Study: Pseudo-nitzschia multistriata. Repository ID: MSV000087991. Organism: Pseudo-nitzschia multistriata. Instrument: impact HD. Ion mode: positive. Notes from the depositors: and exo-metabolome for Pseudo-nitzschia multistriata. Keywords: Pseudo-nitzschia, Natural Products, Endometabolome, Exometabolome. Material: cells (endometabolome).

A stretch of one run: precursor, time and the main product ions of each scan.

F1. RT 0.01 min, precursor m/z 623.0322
strong (>30%): 477.9835 540.0034 558.0139 623.0322
medium (5-30%): 289.9262 331.9401 351.9490 393.9610 413.9686 415.9634 455.9811 457.9756 475.9877 541.0063
weak (<5%): 269.9186 287.9303 353.9420 478.9839

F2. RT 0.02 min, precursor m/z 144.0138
strong (>30%): 112.9898 144.0130
medium (5-30%): 60.9353 85.9734 91.0100 111.9823 113.9941 121.9832 125.9996
weak (<5%): 71.9541 84.9644 98.9863 105.0046

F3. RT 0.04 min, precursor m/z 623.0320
strong (>30%): 477.9841 540.0029 623.0322
medium (5-30%): 289.9264 331.9401 351.9480 393.9611 413.9675 415.9631 455.9804 457.9763 475.9884 541.0068 558.0142
weak (<5%): 269.9171 373.9539 478.9807 559.0177

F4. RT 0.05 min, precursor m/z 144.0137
strong (>30%): 112.9897
medium (5-30%): 70.9454 111.9821 126.0000 144.0119
weak (<5%): 84.9545 114.9813 120.9707 127.0039

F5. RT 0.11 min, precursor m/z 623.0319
strong (>30%): 477.9832 540.0029 623.0322
medium (5-30%): 289.9254 331.9396 351.9465 393.9603 413.9678 415.9636 455.9802 457.9779 475.9879 541.0071 558.0142
weak (<5%): 287.9308 290.9101 329.9442 333.9366 353.9442 395.9560 478.9844

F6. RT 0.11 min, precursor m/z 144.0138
strong (>30%): 111.9826 112.9899 125.9991
medium (5-30%): 96.9647 113.9929 114.9867 144.0141
weak (<5%): 78.9485 130.0386

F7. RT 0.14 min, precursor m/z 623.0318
strong (>30%): 477.9832 540.0025 558.0143 623.0316
medium (5-30%): 289.9249 331.9393 351.9483 353.9417 393.9603 413.9684 415.9642 455.9799 457.9760 475.9871 541.0040
weak (<5%): 287.9297 290.9096 291.9211 478.9828

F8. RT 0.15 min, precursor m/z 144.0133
strong (>30%): 111.9822 112.9898
medium (5-30%): 83.9579 88.9472 114.9881 125.9996 144.0137
weak (<5%): 70.9469 126.9992

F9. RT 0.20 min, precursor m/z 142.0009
strong (>30%): 112.9906 118.9818 136.9946
medium (5-30%): 100.9666 111.9830 119.9803 120.9818 125.9996 137.9970 138.9913
weak (<5%): 82.9527 91.0126 110.9641 115.0162 117.9988

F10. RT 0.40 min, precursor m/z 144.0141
strong (>30%): 111.9818 112.9901 144.0134
medium (5-30%): 70.9451 79.0075 80.0022 113.9774 113.9951 118.9821 126.0000 137.9623

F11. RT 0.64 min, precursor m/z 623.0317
strong (>30%): 477.9837 540.0027 558.0143 623.0324
medium (5-30%): 289.9254 331.9395 351.9478 393.9604 413.9674 415.9628 455.9810 457.9766 475.9875 541.0063
weak (<5%): 287.9308 353.9403 395.9572 478.9836 559.0186

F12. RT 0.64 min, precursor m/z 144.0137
strong (>30%): 112.9891 125.9998
medium (5-30%): 98.9843 111.9818 113.9916 140.9796 144.0135

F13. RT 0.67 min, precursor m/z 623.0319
strong (>30%): 477.9833 540.0027 623.0320
medium (5-30%): 289.9258 331.9395 351.9473 393.9596 413.9678 415.9640 455.9805 457.9768 475.9873 541.0054 558.0130
weak (<5%): 269.9169 287.9316 291.9208 353.9433 373.9530 395.9575 478.9825 559.0172

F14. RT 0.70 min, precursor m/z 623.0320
strong (>30%): 477.9831 540.0027 623.0322
medium (5-30%): 289.9264 331.9403 351.9475 393.9603 413.9680 415.9645 455.9807 457.9762 475.9878 541.0052 558.0146
weak (<5%): 290.9104 291.9221 333.9353 353.9434 373.9531 478.9830 559.0158

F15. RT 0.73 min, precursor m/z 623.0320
strong (>30%): 477.9840 540.0029 623.0318
medium (5-30%): 331.9399 351.9477 393.9609 413.9678 415.9633 455.9810 457.9775 475.9882 541.0057 558.0142
weak (<5%): 289.9257 353.9415 395.9570 478.9818 559.0180

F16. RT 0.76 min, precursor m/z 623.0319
strong (>30%): 477.9829 540.0026 623.0323
medium (5-30%): 289.9266 331.9392 351.9480 393.9608 413.9675 415.9648 455.9809 457.9768 475.9884 541.0063 558.0140
weak (<5%): 269.9176 291.9226 329.9449 353.9425 478.9829

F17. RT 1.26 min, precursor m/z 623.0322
strong (>30%): 477.9838 540.0032 558.0140 623.0325
medium (5-30%): 289.9263 331.9398 351.9468 393.9608 413.9682 415.9648 455.9811 457.9768 475.9874 541.0063
weak (<5%): 269.9183 291.9203 333.9357 353.9436 478.9799 559.0188

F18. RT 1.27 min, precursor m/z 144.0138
strong (>30%): 111.9810 112.9902
medium (5-30%): 125.9987 144.0132
weak (<5%): 113.9914

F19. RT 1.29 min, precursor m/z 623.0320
strong (>30%): 477.9839 540.0031 623.0326
medium (5-30%): 289.9263 331.9401 351.9460 393.9609 413.9682 415.9648 455.9798 457.9765 475.9883 541.0049 558.0142
weak (<5%): 291.9230 559.0182

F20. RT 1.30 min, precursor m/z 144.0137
strong (>30%): 111.9819 112.9900
medium (5-30%): 80.0045 113.9952 114.9864 126.0011 144.0141

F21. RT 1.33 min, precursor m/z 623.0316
strong (>30%): 477.9839 540.0031 558.0139 623.0323
medium (5-30%): 289.9261 331.9403 351.9464 393.9605 413.9670 415.9642 455.9810 475.9875 541.0060
weak (<5%): 287.9294 290.9106 353.9432 457.9785 478.9840

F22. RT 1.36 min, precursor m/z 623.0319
strong (>30%): 477.9836 540.0024 623.0319
medium (5-30%): 289.9256 331.9396 351.9468 393.9607 413.9682 415.9641 455.9805 457.9774 475.9875 541.0062 558.0141
weak (<5%): 353.9436 478.9825 559.0170

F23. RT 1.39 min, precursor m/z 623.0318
strong (>30%): 477.9834 540.0027 558.0146 623.0320
medium (5-30%): 289.9256 331.9394 351.9472 393.9601 413.9687 415.9645 455.9802 457.9764 475.9877 541.0057
weak (<5%): 287.9292 353.9422 395.9553 559.0169

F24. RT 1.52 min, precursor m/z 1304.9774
strong (>30%): 701.9633 703.9615
medium (5-30%): 683.9542 702.9697 711.9797 713.9554 1304.9668
weak (<5%): 724.9672

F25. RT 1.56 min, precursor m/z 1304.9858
strong (>30%): 701.9653 703.9581
medium (5-30%): 702.9819 711.9479 724.9880 1304.9890
weak (<5%): 704.9789

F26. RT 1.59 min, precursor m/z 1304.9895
strong (>30%): 701.9647 703.9664
medium (5-30%): 702.9581 704.9736 711.9611 724.9697 1304.9969
weak (<5%): 253.1193 683.9489

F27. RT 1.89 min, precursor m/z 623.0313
strong (>30%): 477.9836 540.0026 623.0318
medium (5-30%): 331.9401 351.9478 393.9602 413.9678 415.9631 455.9802 475.9879 541.0057 558.0140
weak (<5%): 289.9251 290.9112 291.9224 353.9423 457.9780 478.9821 559.0163

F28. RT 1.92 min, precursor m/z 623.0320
strong (>30%): 477.9838 540.0029 623.0320
medium (5-30%): 331.9401 351.9464 393.9604 413.9674 415.9636 455.9807 457.9764 475.9870 541.0052 558.0144
weak (<5%): 287.9303 289.9260 353.9426 478.9806 559.0180

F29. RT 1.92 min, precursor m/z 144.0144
strong (>30%): 111.9814 112.9901
medium (5-30%): 84.9146 96.9645 98.9838 114.9875 125.9998 127.0040 144.0130

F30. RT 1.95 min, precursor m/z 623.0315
strong (>30%): 477.9836 540.0032 558.0142 623.0319
medium (5-30%): 289.9264 331.9396 351.9477 393.9611 413.9675 415.9634 455.9801 457.9764 475.9879 478.9829 541.0048
weak (<5%): 287.9299 353.9442 395.9576

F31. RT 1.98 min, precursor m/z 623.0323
strong (>30%): 477.9833 540.0032 558.0148 623.0320
medium (5-30%): 331.9396 351.9471 393.9601 413.9683 415.9636 455.9808 457.9773 475.9879 541.0051
weak (<5%): 289.9265 353.9435 373.9539 478.9837

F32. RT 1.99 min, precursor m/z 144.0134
strong (>30%): 112.9897
medium (5-30%): 70.9481 85.9718 111.9825 113.9903 121.9827 126.0003 144.0146
weak (<5%): 100.9808

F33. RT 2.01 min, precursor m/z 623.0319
strong (>30%): 477.9826 540.0025 558.0143 623.0321
medium (5-30%): 289.9265 331.9397 351.9465 393.9598 413.9680 415.9643 455.9804 457.9764 475.9873 541.0051
weak (<5%): 287.9282 353.9434 478.9822 559.0162

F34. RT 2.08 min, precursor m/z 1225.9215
strong (>30%): 325.0998
medium (5-30%): 145.0146 163.0287 326.1017 487.1640 649.2214 811.2835
weak (<5%): 146.0193 181.0490 488.1644 812.1906 1222.9937

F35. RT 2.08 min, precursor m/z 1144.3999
strong (>30%): 325.0990
medium (5-30%): 108.9888 145.0146 163.0292 326.0973 487.1622 649.2134 650.2350
weak (<5%): 146.0167

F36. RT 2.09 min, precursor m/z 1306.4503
strong (>30%): 163.0280 325.0993
medium (5-30%): 145.0178 289.0705 326.1033 327.1058 487.1606 488.1695 649.2202
weak (<5%): 164.0326 509.1593 650.2461 811.2739

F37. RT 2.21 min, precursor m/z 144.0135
strong (>30%): 112.9896
medium (5-30%): 70.9469 80.0041 98.9858 111.9819 126.0008 144.0123
weak (<5%): 114.9874

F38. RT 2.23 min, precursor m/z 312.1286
strong (>30%): 95.0428 105.0292 119.0477 133.0647 152.0379 157.0689 161.0647 174.0983 175.0833 191.0797 202.0965 220.1098 248.1070 266.1186 312.1306
medium (5-30%): 80.0032 131.0483 143.0520 145.0685 147.0834 193.0949 203.0838

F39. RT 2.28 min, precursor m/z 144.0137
strong (>30%): 111.9814 112.9903
medium (5-30%): 96.9638 125.9978 144.0133
weak (<5%): 138.9831

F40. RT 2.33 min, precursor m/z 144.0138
strong (>30%): 112.9901
medium (5-30%): 60.9358 111.9814 121.9814 126.0001 144.0132

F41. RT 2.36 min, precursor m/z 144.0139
strong (>30%): 111.9830 112.9897
medium (5-30%): 71.9550 80.0043 91.0112 96.9645 113.9954 126.0000 127.0031 127.9955 144.0151

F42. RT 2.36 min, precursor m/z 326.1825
strong (>30%): 139.0406 195.1122
medium (5-30%): 97.0223 125.0236 132.0293 146.0472 159.0873 163.0818 177.0981 181.0927 196.1147 326.1790
weak (<5%): 83.0038 95.0074 111.0390 114.0145 123.0437 135.0818 138.0544 140.0436 164.0844 177.0593

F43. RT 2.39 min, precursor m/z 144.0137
strong (>30%): 111.9814 112.9898 144.0139
medium (5-30%): 91.0095 113.9943 121.9797 126.0007
weak (<5%): 70.9474 84.9670 114.9879 138.9823

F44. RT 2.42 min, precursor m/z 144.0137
strong (>30%): 111.9825 112.9902 144.0140
medium (5-30%): 80.0049 96.9642 113.9918 121.9810 126.0019
weak (<5%): 98.9830

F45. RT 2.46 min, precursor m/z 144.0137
strong (>30%): 111.9812 112.9900 126.0006 144.0129
medium (5-30%): 85.9754 96.9669 98.9847 105.0055 113.9942 117.0203 118.0282

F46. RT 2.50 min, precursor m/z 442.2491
strong (>30%): 184.0454
medium (5-30%): 86.0516 104.0659 124.9621
weak (<5%): 69.0209 91.0088 105.0307 121.0263 128.0146 173.1052 185.0506 193.0596 239.1423 255.1315 257.1577 258.1554 271.0962 424.2351 440.2363 442.2516

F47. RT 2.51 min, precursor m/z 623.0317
strong (>30%): 477.9840 540.0029 623.0318
medium (5-30%): 289.9268 331.9395 351.9479 393.9596 413.9680 415.9642 455.9795 457.9771 475.9881 541.0061 558.0133
weak (<5%): 287.9297 290.9102 291.9200 353.9438 478.9809

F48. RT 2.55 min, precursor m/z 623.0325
strong (>30%): 477.9830 540.0029 623.0315
medium (5-30%): 331.9398 351.9467 393.9600 413.9682 415.9636 455.9809 457.9763 475.9873 541.0056 558.0139
weak (<5%): 287.9307 289.9260 349.9512 353.9429 373.9522 395.9564

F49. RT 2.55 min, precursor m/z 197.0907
strong (>30%): 91.0115 105.0290 107.0440 133.0653 179.0780
medium (5-30%): 93.0265 95.0071 106.0305 109.0604 117.0293 118.0392 119.0207 119.0483 123.0059 131.0487 134.0690 135.0795 138.0327 146.0374 150.9351 161.0637 168.9459

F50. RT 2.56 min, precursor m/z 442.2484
strong (>30%): 184.0448
medium (5-30%): 86.0524 104.0665 124.9627
weak (<5%): 105.0690 128.0010 135.0445 149.0975 151.0424 185.0463 237.0504 258.0967 259.1721 281.1158 299.1327 424.2398 439.2232 440.2328 442.2509

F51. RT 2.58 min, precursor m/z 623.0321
strong (>30%): 477.9835 540.0024 623.0319
medium (5-30%): 289.9264 331.9392 351.9465 393.9603 413.9672 415.9634 455.9791 457.9763 475.9869 541.0059 558.0143
weak (<5%): 269.9177 353.9435 478.9811

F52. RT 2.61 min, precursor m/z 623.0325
strong (>30%): 477.9835 540.0031 623.0319
medium (5-30%): 289.9262 331.9405 351.9472 393.9594 413.9679 415.9629 455.9795 457.9771 475.9879 541.0063 558.0137
weak (<5%): 287.9308 373.9519 478.9831

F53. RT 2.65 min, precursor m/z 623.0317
strong (>30%): 477.9849 540.0029 623.0325
medium (5-30%): 331.9401 351.9471 393.9606 413.9685 415.9646 455.9804 457.9767 475.9881 541.0056 558.0154
weak (<5%): 287.9308 289.9261 559.0165

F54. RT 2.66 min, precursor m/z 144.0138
strong (>30%): 111.9820 112.9896 126.0001
medium (5-30%): 113.9942 114.9861 144.0149
weak (<5%): 121.9300

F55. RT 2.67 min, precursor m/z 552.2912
strong (>30%): 184.0451
medium (5-30%): 104.0661 124.9624 185.0479 552.2921
weak (<5%): 137.0247 161.0610 249.1638 251.1062 277.1640 319.1741 351.2043 532.3030 534.2810 535.2760 549.2839

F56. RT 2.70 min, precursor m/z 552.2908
strong (>30%): 184.0449
medium (5-30%): 104.0660 185.0489 534.2825 552.2899
weak (<5%): 86.0515 123.0426 124.9626 137.0239 141.0138 258.0906 277.1634 535.2859

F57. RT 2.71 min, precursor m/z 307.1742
strong (>30%): 109.0610
medium (5-30%): 81.0252 95.0067 109.0242 117.0310 121.0625 123.0457 137.0246 151.0812 184.0442
weak (<5%): 67.0035 83.0400 110.0611 127.0742 133.0667 139.9527 143.0506 170.9851 173.0672 179.0750 182.9775 305.1459

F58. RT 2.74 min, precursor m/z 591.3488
strong (>30%): 278.1723
medium (5-30%): 184.0447 233.1096 279.1758
weak (<5%): 91.0104 105.0290 117.0316 155.0530 191.0579 234.1129 280.1789

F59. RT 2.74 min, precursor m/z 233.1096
strong (>30%): 91.0105 117.0309 155.0523 178.0494 191.0574 203.0598 204.0675 205.0750 217.0767 218.0851 233.1093
medium (5-30%): 105.0289 115.0151 129.0302 141.0352 150.9998 155.0291 179.0574 190.0515 192.0648 202.0515 216.0687

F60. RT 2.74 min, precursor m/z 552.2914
strong (>30%): 184.0452 278.1721
medium (5-30%): 86.0524 104.0653 227.1161 279.1782 532.2970
weak (<5%): 109.0609 124.9646 129.0262 147.0457 159.0883 185.0484 201.1349 209.1075 233.1109 247.1559 258.0903 280.1832 516.2852 533.3098 550.3122

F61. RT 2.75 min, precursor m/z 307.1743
strong (>30%): 109.0612 137.0241
medium (5-30%): 81.0228 83.0423 85.0562 95.0049 95.0418 109.0249 110.0256 110.0664 119.0473 121.0634 137.0605 145.0681 159.0167 159.0490 173.0626 179.0737 184.0440 208.0347 289.1595 305.1526

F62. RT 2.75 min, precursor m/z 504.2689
strong (>30%): 184.0455
medium (5-30%): 104.0657 124.9632 185.0518 278.1749
weak (<5%): 86.0509 117.0318 121.0619 130.0146 133.0624 135.0473 137.0616 145.0676 169.0636 227.1068 233.1118 277.1210 279.1806 289.0844 468.2475 486.2601 488.2634

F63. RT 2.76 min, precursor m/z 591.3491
strong (>30%): 278.1723
medium (5-30%): 233.1100 279.1759
weak (<5%): 91.0098 105.0289 117.0312 155.0537 184.0451 191.0586 234.1134 280.1800
